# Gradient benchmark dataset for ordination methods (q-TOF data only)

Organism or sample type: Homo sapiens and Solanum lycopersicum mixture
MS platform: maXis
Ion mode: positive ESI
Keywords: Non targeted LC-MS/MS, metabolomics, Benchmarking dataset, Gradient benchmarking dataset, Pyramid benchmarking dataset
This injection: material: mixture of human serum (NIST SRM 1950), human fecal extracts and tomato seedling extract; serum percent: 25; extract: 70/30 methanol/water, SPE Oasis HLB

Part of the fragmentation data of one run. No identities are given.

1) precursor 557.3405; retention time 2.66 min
89.058 8
133.085 43
144.077 26
166.090 18
177.113 26
188.104 15
210.117 8
221.139 12
233.070 6
251.081 8
277.096 9
555.303 86
555.638 100

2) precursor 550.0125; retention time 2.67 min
89.059 28
102.067 15
124.081 7
133.086 100
134.090 7
144.077 30
156.076 12
166.090 16
174.073 8
177.113 76
188.104 17
196.086 7
199.093 9
210.117 9
221.140 17
283.175 10
437.239 8
481.261 7
493.326 7
511.335 6
525.289 8
547.357 16

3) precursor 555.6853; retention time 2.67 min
89.059 22
102.068 24
124.080 17
133.086 100
144.078 30
146.094 14
166.091 21
177.112 73
188.104 17
221.139 24
251.081 9
349.184 11
393.209 16
437.235 14
481.260 15
525.293 14

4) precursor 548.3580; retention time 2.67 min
89.060 28
102.067 20
110.071 4
124.081 9
131.071 4
133.086 100
144.076 8
146.094 6
156.077 16
166.091 6
175.096 6
177.113 49
178.115 4
188.103 5
221.140 11
239.150 3
283.175 6
481.269 3
492.323 7
510.331 5
528.342 4
546.355 7

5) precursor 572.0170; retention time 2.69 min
89.060 19
133.086 59
144.077 39
166.091 20
177.113 51
182.061 9
188.104 19
210.117 11
221.140 15
251.080 9
444.215 9
569.315 12
569.977 91
570.313 100

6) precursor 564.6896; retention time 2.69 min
89.060 28
102.068 16
124.081 11
131.068 5
133.086 100
134.090 7
144.078 18
146.094 5
166.091 10
174.072 7
175.096 7
177.113 60
178.117 5
188.105 12
199.094 6
210.117 6
221.140 20
239.151 7
283.177 9
375.199 5
479.248 4
525.295 6

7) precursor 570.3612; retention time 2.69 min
89.059 25
102.067 24
124.081 18
133.085 100
144.077 24
146.094 12
166.091 19
177.112 67
188.103 16
221.138 17
283.178 7
349.182 11
393.210 13
437.236 15
481.262 13
525.285 12

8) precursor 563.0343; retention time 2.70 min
87.045 5
89.060 28
102.068 19
111.073 3
113.059 3
117.091 4
124.081 9
131.070 5
133.086 100
134.089 6
144.076 6
146.094 7
155.100 3
166.092 5
175.096 3
177.112 39
178.114 3
188.103 4
199.096 3
221.138 9
239.150 5
283.176 7

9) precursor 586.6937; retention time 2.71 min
89.060 21
102.067 19
124.080 20
133.086 100
144.078 41
166.090 31
177.112 88
188.104 32
210.118 13
221.139 32
349.183 12
481.263 13
525.289 11
569.315 14
584.655 88
584.987 88

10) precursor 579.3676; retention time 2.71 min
87.043 6
89.059 30
102.068 20
111.073 5
117.091 6
124.081 13
131.069 6
133.085 100
134.089 8
144.077 11
146.093 9
166.090 10
175.096 5
177.113 54
178.115 5
188.102 9
196.086 4
221.138 15
239.147 5
271.061 5
283.177 12
569.314 4

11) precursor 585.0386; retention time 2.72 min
89.059 30
102.067 26
124.080 16
133.085 100
134.089 8
144.077 28
146.094 13
155.099 8
166.089 18
177.112 64
178.115 7
188.103 16
199.094 6
210.117 6
221.138 18
283.175 6
349.184 7
393.210 13
437.235 11
481.262 10
525.287 10
569.317 11

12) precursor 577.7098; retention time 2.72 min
87.042 5
89.059 32
102.067 13
111.073 3
115.076 3
117.091 6
124.080 6
131.070 9
133.086 100
134.089 7
144.077 6
146.094 3
155.100 4
166.093 5
175.094 4
177.114 46
178.115 4
188.106 3
221.139 10
239.151 4
271.061 3
283.178 8

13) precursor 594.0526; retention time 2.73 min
80.054 4
87.045 8
89.059 27
102.067 20
117.091 4
124.081 12
131.070 6
133.086 100
134.089 7
144.078 9
146.096 6
166.090 10
174.074 4
175.098 5
177.113 54
178.117 6
188.103 11
196.085 4
221.139 13
239.149 5
283.179 6
569.315 5

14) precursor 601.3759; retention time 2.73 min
89.059 23
102.067 19
124.081 12
131.070 7
133.086 100
144.076 25
146.095 13
166.091 17
168.106 7
177.112 59
188.104 16
210.116 7
221.138 19
283.177 8
349.184 8
393.212 11
437.236 7
481.262 10
525.290 9
569.314 8
599.331 22
599.661 24

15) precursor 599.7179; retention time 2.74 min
89.059 24
102.068 15
124.081 13
133.086 100
134.091 6
144.078 19
146.095 12
166.090 14
168.107 8
175.095 6
177.112 67
178.116 6
188.103 13
210.117 7
221.139 15
283.175 9
349.181 7
393.211 9
437.237 10
481.264 9
525.286 10
569.315 12

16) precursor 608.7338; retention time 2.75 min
80.055 4
87.043 9
89.059 34
102.067 18
113.060 5
117.091 5
124.080 10
131.070 7
133.086 100
134.089 7
144.078 9
146.095 7
166.090 4
175.100 4
177.113 48
178.116 5
180.105 6
188.102 4
221.139 13
239.152 6
283.174 8
330.095 4

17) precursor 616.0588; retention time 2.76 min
89.059 41
102.067 28
124.081 12
133.086 100
144.077 23
146.092 10
166.091 20
175.095 9
177.112 83
188.103 21
210.117 8
221.140 25
283.176 12
349.185 9
375.199 10
393.208 13
437.234 16
481.262 11
569.313 10
613.339 10
614.006 14
614.340 21

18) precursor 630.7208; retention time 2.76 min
89.059 20
102.068 17
124.082 10
133.086 100
144.077 44
146.095 19
166.091 40
177.112 83
188.104 33
210.117 16
221.140 22
283.175 12
331.173 11
393.208 16
419.227 11
481.258 10
613.341 15
628.680 43
629.014 39

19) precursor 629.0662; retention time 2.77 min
89.059 27
102.068 13
124.080 10
133.086 100
134.090 7
144.077 21
146.094 13
155.100 7
166.090 28
175.096 11
177.112 60
188.103 19
210.118 10
221.138 20
239.148 7
283.176 11
349.184 9
393.210 12
481.262 10
525.287 7
569.314 8
613.345 8

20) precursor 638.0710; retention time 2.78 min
89.059 18
102.067 12
117.089 6
124.081 9
131.071 8
133.085 100
134.086 9
144.077 6
159.104 5
166.092 8
175.097 7
177.112 64
178.115 6
188.101 14
199.095 6
221.137 18
239.151 8
283.173 10
287.149 5
309.194 5
569.312 7
602.022 8

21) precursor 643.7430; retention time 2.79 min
89.058 22
102.067 10
133.086 100
144.076 16
146.095 9
166.089 23
168.102 7
177.112 75
178.116 7
188.103 12
210.116 14
221.139 23
232.135 10
283.176 21
349.188 8
375.197 7
393.207 8
437.239 11
481.256 10
569.316 9
602.020 9
613.340 11

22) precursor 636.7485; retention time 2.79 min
87.043 10
89.059 21
102.069 13
115.079 5
117.091 8
124.082 5
131.068 10
133.086 100
134.087 9
144.075 5
166.090 11
177.113 60
178.115 9
188.102 12
210.120 5
219.125 4
221.141 13
239.150 8
243.122 5
283.177 12
375.199 4
393.208 8

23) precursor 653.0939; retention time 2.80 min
87.043 11
89.060 20
102.068 7
117.090 7
131.073 5
133.085 100
134.087 6
144.076 9
159.100 5
166.091 10
174.074 5
177.113 54
178.117 7
188.104 7
199.093 5
221.139 17
232.133 4
239.150 11
283.178 15
287.145 4
305.162 4
435.219 4

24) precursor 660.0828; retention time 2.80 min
87.045 18
89.060 20
133.086 100
144.077 17
146.092 12
166.090 23
177.113 69
188.103 19
221.139 17
239.151 8
265.168 10
283.177 12
349.181 7
393.213 12
435.221 7
437.230 10
463.259 9
525.287 8
569.314 8
602.038 9
613.345 7
657.368 20

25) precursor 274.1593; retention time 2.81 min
91.055 4
103.053 6
105.066 4
115.054 28
116.057 5
119.051 6
123.045 19
133.041 3
133.066 6
143.051 24
144.050 5
147.044 35
151.095 4
152.104 5
153.011 3
161.059 30
171.046 27
189.026 5
189.055 100
190.059 22
246.154 4
255.080 3

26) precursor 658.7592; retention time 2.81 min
87.045 7
89.058 15
133.086 100
144.077 14
177.113 77
178.115 7
210.119 9
221.138 33
243.122 8
283.179 25
287.147 14
305.152 8
309.195 9
349.186 13
393.214 13
463.254 10
481.262 9
525.289 8
569.323 8
570.316 7
602.032 16
613.354 10

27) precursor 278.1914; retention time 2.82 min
86.098 23
103.053 14
107.050 7
112.075 58
113.079 8
119.085 8
123.044 45
131.050 47
133.063 14
134.070 12
147.081 43
149.059 77
168.139 100
169.139 8
175.077 6
192.058 6
193.085 22
207.074 6
219.061 6
219.937 9
260.165 6
261.169 7

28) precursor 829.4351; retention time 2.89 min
120.080 3
137.068 3
146.062 7
250.156 100
251.159 17
282.114 3
293.129 7
310.193 6
311.193 3
312.206 3
338.185 11
339.191 4
356.196 7
357.206 2
474.206 3
723.348 4
724.355 2
811.381 2

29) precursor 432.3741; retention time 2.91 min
112.073 12
124.110 3
126.132 3
147.116 4
159.126 2
161.132 9
173.139 4
254.084 3
255.209 5
258.058 2
271.207 3
273.221 12
278.087 2
355.265 2
396.327 3
398.339 5
399.346 3
414.336 100
415.340 37
416.351 21
417.357 3
430.344 3

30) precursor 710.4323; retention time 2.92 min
142.938 7
263.066 6
293.132 24
294.135 8
386.191 10
418.222 8
459.229 10
460.224 31
461.224 12
465.276 12
466.227 6
511.269 11
524.285 7
584.293 22
585.306 100
586.312 30
587.326 10
594.054 6
622.031 8
708.310 8
708.375 30
708.428 8
